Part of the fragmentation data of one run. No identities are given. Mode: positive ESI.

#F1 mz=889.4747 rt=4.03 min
ms2 = [(250.1482,167),(267.1744,401),(268.1777,73),(445.2363,1000),(446.2399,280)]

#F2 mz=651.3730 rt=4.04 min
ms2 = [(264.1272,586),(282.1378,379),(311.1794,483),(339.1742,379),(341.1895,639),(359.2000,1000),(369.1843,484),(377.2107,408),(387.1949,702),(482.2675,360)]

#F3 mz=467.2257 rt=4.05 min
ms2 = [(86.1020,81),(110.0769,772),(120.0867,119),(156.0824,1000),(187.1509,77),(215.1469,55),(258.1135,54),(450.2895,53),(452.1936,159),(453.1995,54)]

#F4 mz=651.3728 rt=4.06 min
ms2 = [(264.1273,613),(282.1376,380),(311.1790,502),(339.1739,396),(341.1895,682),(359.2000,1000),(369.1846,477),(377.2104,391),(387.1950,655),(482.2678,326)]

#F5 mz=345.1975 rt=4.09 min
ms2 = [(273.1714,1000),(274.1759,117)]

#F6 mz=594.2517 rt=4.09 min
ms2 = [(126.0277,169),(208.0683,243),(227.1474,119),(335.2406,711),(336.2440,190),(353.2514,221),(460.2548,650),(461.2577,173),(478.2652,1000),(479.2685,316)]

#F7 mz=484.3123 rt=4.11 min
ms2 = [(86.1028,146),(110.0764,176),(120.0861,233),(156.0822,290),(233.1696,304),(261.1635,116),(438.2996,229),(464.3177,208),(466.2953,230),(484.3057,1000)]

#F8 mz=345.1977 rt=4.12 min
ms2 = [(273.1714,1000),(274.1747,114)]

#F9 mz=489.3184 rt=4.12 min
ms2 = [(86.1026,292),(116.0764,220),(120.0863,500),(121.0893,40),(229.1594,212),(233.1694,1000),(234.1726,179),(261.1640,458),(262.1674,95)]

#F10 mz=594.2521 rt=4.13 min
ms2 = [(126.0273,159),(208.0687,222),(227.1481,157),(335.2407,768),(336.2444,213),(353.2506,211),(460.2545,628),(461.2571,184),(478.2649,1000),(479.2684,296)]

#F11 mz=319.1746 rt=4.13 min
ms2 = [(134.0652,256),(135.0720,139),(148.0807,1000),(149.0861,106),(166.0915,553),(176.0756,147),(194.0858,670),(195.0903,94),(258.1165,109),(259.1472,92)]

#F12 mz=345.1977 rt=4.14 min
ms2 = [(273.1711,1000),(274.1749,118)]

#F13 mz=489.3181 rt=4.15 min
ms2 = [(86.1026,284),(116.0764,246),(120.0862,524),(121.0896,59),(199.1847,46),(229.1590,214),(233.1694,1000),(234.1725,186),(261.1635,460),(262.1668,83)]

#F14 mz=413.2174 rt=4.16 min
ms2 = [(117.0392,104),(119.0555,106),(145.0329,440),(147.0493,719),(148.0510,117),(177.0592,1000),(178.0625,132),(220.1368,166),(237.1637,165),(250.1468,129)]

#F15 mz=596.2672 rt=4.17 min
ms2 = [(126.0273,168),(208.0686,143),(227.1471,136),(319.2459,139),(337.2560,469),(338.2588,123),(462.2698,1000),(463.2729,303),(478.2644,94),(480.2789,96)]

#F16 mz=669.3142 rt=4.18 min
ms2 = [(145.0339,141),(149.0649,45),(177.0595,1000),(178.0625,136),(201.0591,51),(209.0848,232),(210.0899,68),(265.1595,53),(267.1743,45),(355.1211,46)]

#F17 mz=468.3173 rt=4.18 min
ms2 = [(86.1024,75),(110.0766,307),(132.0695,62),(156.0826,575),(199.1868,61),(285.1636,199),(343.1685,253),(344.1766,1000),(345.1806,344),(466.2916,140)]

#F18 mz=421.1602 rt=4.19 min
ms2 = [(120.0856,160),(137.0650,147),(151.0446,195),(151.0813,210),(165.0588,188),(179.0750,1000),(180.0769,137),(197.0850,140),(225.0816,815),(226.0824,150)]

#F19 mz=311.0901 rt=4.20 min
ms2 = [(92.0557,221),(108.0501,377),(154.0662,107),(155.0737,79),(156.0166,399),(156.0821,1000),(157.0845,59),(173.0634,76),(218.0272,76),(245.1071,118)]

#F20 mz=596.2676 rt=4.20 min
ms2 = [(126.0275,148),(208.0685,122),(227.1481,118),(319.2457,156),(337.2562,467),(338.2592,133),(462.2700,1000),(463.2731,321),(464.2714,74),(480.2805,74)]

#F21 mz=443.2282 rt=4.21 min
ms2 = [(117.0382,45),(137.0652,70),(145.0337,371),(149.0657,43),(177.0595,1000),(178.0619,116),(250.1483,165),(267.1745,206)]

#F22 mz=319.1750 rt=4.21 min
ms2 = [(106.0713,96),(134.0657,254),(135.0718,95),(136.0801,63),(148.0808,1000),(149.0862,111),(166.0907,522),(167.0954,67),(176.0744,177),(194.0861,643)]

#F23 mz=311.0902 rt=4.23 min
ms2 = [(92.0558,243),(108.0503,380),(154.0663,115),(155.0738,77),(156.0168,367),(156.0821,1000),(157.0860,53),(173.0634,82),(218.0281,75),(245.1077,110)]

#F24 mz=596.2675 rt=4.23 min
ms2 = [(126.0275,152),(208.0684,118),(227.1477,123),(319.2466,145),(337.2565,454),(338.2601,136),(462.2699,1000),(463.2730,302),(464.2717,77),(480.2800,84)]

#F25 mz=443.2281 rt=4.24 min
ms2 = [(137.0650,79),(145.0337,251),(177.0595,1000),(178.0641,93),(250.1485,179),(267.1739,174)]

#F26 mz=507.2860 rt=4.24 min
ms2 = [(120.0861,445),(126.0273,367),(175.1521,149),(185.1376,143),(203.1475,205),(221.1579,442),(381.2797,160),(382.2628,1000),(383.2664,237),(435.2598,194)]

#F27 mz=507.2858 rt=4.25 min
ms2 = [(120.0862,538),(126.0277,587),(144.1080,191),(185.1373,216),(203.1473,231),(221.1581,366),(381.2795,197),(382.2624,1000),(383.2672,290),(435.2593,287)]

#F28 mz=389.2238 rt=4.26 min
ms2 = [(120.0863,43),(317.1973,1000),(318.2007,111),(389.2182,750)]

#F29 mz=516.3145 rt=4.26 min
ms2 = [(126.0272,1000),(161.1381,211),(208.0675,241),(319.2456,326),(337.2562,769),(338.2581,260),(355.2671,295),(462.2696,953),(463.2711,286),(480.2814,315)]

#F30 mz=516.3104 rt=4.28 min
ms2 = [(126.0274,1000),(159.1217,227),(161.1372,247),(208.0688,236),(319.2440,211),(337.2556,620),(355.2665,257),(462.2701,665),(463.2730,216),(480.2802,206)]

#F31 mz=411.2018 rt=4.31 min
ms2 = [(117.0393,48),(145.0339,409),(147.0494,458),(148.0534,50),(149.0654,60),(177.0597,1000),(178.0626,126),(235.1491,75),(265.1591,59)]

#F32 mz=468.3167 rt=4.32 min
ms2 = [(86.1023,94),(109.1070,55),(110.0769,531),(156.0815,1000),(157.0837,75),(157.1387,59),(217.1379,53),(244.1714,53),(422.3065,129),(466.2926,56)]

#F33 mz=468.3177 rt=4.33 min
ms2 = [(86.1028,62),(110.0772,599),(120.0856,55),(156.0823,1000),(157.0854,98),(180.1077,55),(199.1846,66),(422.3046,198),(423.3075,58),(466.2945,57)]

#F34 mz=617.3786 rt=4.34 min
ms2 = [(197.1329,186),(214.1604,658),(224.1432,145),(242.1543,538),(263.1433,1000),(264.1467,180),(355.2382,396),(484.2513,112),(502.2640,134),(520.2743,156)]

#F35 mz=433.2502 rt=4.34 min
ms2 = [(361.2225,1000),(362.2258,199)]

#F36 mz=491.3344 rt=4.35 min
ms2 = [(86.1030,888),(116.0759,242),(120.0863,774),(184.0783,1000),(185.1702,720),(199.1851,247),(213.1639,697),(233.1695,284),(279.1740,455),(293.2141,390)]

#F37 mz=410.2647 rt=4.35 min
ms2 = [(85.0348,853),(123.0496,1000),(145.0340,272),(147.0504,395),(149.0647,293),(163.0799,356),(177.0595,894),(221.1574,435),(249.1537,837),(351.1860,259)]

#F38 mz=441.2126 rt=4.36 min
ms2 = [(117.0389,43),(145.0336,345),(177.0596,1000),(178.0629,117),(265.1590,86)]

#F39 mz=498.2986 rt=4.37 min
ms2 = [(125.0054,54),(126.0275,122),(184.0785,1000),(185.0813,55),(208.0668,55),(227.1464,47),(319.2440,46),(337.2566,105),(462.2707,145),(463.2732,53)]

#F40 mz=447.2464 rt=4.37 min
ms2 = [(70.0719,296),(110.0768,1000),(120.0858,345),(159.0960,241),(197.1084,203),(263.1424,780),(267.1741,210),(296.1534,969),(324.1479,880),(375.2032,760)]

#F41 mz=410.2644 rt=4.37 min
ms2 = [(85.0341,92),(123.0498,203),(145.0334,77),(147.0495,1000),(148.0534,136),(149.0658,76),(177.0597,395),(249.1532,174),(392.3309,126),(410.2587,169)]

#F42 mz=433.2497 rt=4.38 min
ms2 = [(86.1036,123),(120.0715,132),(137.0653,123),(229.0775,141),(247.0893,275),(309.0797,131),(351.1892,357),(361.2229,1000),(362.2274,305),(369.1962,283)]

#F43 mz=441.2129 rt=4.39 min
ms2 = [(145.0337,368),(177.0595,1000),(178.0636,130),(265.1581,74)]

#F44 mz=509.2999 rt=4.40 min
ms2 = [(85.0349,289),(126.0278,433),(144.1067,130),(177.1681,131),(259.1959,328),(297.2100,175),(330.1754,203),(383.2937,162),(384.2780,1000),(385.2815,274)]

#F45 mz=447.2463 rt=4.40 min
ms2 = [(70.0716,182),(110.0767,638),(133.0386,158),(150.0626,190),(159.0969,227),(263.1428,418),(296.1553,636),(324.1503,553),(325.1530,167),(375.2026,1000)]

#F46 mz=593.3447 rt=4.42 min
ms2 = [(343.1690,1000),(344.1750,562),(345.1785,108),(466.2365,70),(467.2431,70),(468.2513,112),(469.2581,84),(591.3201,222)]

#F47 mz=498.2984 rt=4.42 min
ms2 = [(86.1029,58),(126.0273,73),(130.0687,89),(184.0786,1000),(208.0667,77),(228.1106,83),(337.2572,84),(452.2814,78),(462.2693,142),(463.2741,77)]

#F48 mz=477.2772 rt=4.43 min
ms2 = [(116.0770,46),(120.0849,72),(133.1059,59),(187.1507,86),(405.2494,1000),(406.2531,217)]

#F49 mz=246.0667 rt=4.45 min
ms2 = [(166.0705,46),(182.0656,131),(184.0822,55),(194.0647,56),(204.0529,103),(212.0753,156),(213.0816,57),(228.0525,1000),(229.0558,120),(246.0655,55)]

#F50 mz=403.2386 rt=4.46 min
ms2 = [(331.2129,1000),(332.2153,124),(403.2332,761)]

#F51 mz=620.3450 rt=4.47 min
ms2 = [(206.1224,1000),(207.1248,138),(250.1482,88),(277.1953,829),(278.1984,139),(454.2729,855),(455.2708,305),(466.2362,121),(472.2832,684),(473.2862,240)]

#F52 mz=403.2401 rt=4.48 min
ms2 = [(331.2135,1000),(332.2163,169)]

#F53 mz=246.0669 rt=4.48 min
ms2 = [(167.0768,68),(176.0590,66),(182.0658,176),(184.0804,133),(194.0643,67),(201.0381,78),(204.0508,59),(212.0752,139),(228.0527,1000),(229.0505,85)]

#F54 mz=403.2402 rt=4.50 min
ms2 = [(331.2131,1000),(332.2167,172)]

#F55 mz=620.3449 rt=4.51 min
ms2 = [(206.1225,1000),(277.1953,748),(373.1795,416),(454.2736,750),(455.2704,282),(466.2361,761),(467.2423,352),(468.2516,273),(472.2844,653),(591.3196,291)]

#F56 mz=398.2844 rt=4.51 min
ms2 = [(72.0872,62),(103.0820,136),(117.0959,61),(131.0759,1000),(331.2125,684),(346.2760,83),(381.3175,114),(382.3141,65),(395.2436,69),(396.2486,144)]

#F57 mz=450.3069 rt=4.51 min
ms2 = [(110.0768,837),(133.0335,361),(134.0342,135),(137.0651,1000),(156.0813,571),(175.0444,212),(325.1100,213),(351.0917,127),(404.2924,505),(405.2984,145)]

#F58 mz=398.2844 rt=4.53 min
ms2 = [(103.0817,187),(117.0978,74),(131.0755,883),(132.0777,51),(133.1054,48),(147.0850,52),(331.2120,1000),(381.3156,56),(395.2459,67),(396.2521,77)]

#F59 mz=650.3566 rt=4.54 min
ms2 = [(206.1236,563),(236.1316,1000),(307.2063,960),(367.1222,298),(454.2714,394),(461.1844,348),(472.2801,468),(484.2851,713),(502.2948,657),(650.3500,411)]

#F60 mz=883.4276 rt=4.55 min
ms2 = [(250.1479,110),(315.1371,135),(323.0948,809),(324.0988,168),(422.1621,170),(439.1894,572),(440.1937,163),(589.2562,201),(617.2516,1000),(618.2545,417)]

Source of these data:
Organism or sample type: Mus musculus
MS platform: impact
Study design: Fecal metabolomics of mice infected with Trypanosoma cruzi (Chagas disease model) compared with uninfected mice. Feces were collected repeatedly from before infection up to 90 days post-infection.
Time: day 28 post-infection
Method: LC-MS C18 positive ESI, maXis Impact
Infection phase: post
Latitude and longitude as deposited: 32.84 N, 117.26 W
Material: feces
Health: healthy
Treatment: uninfected control
Extract: 50% methanol
Accession: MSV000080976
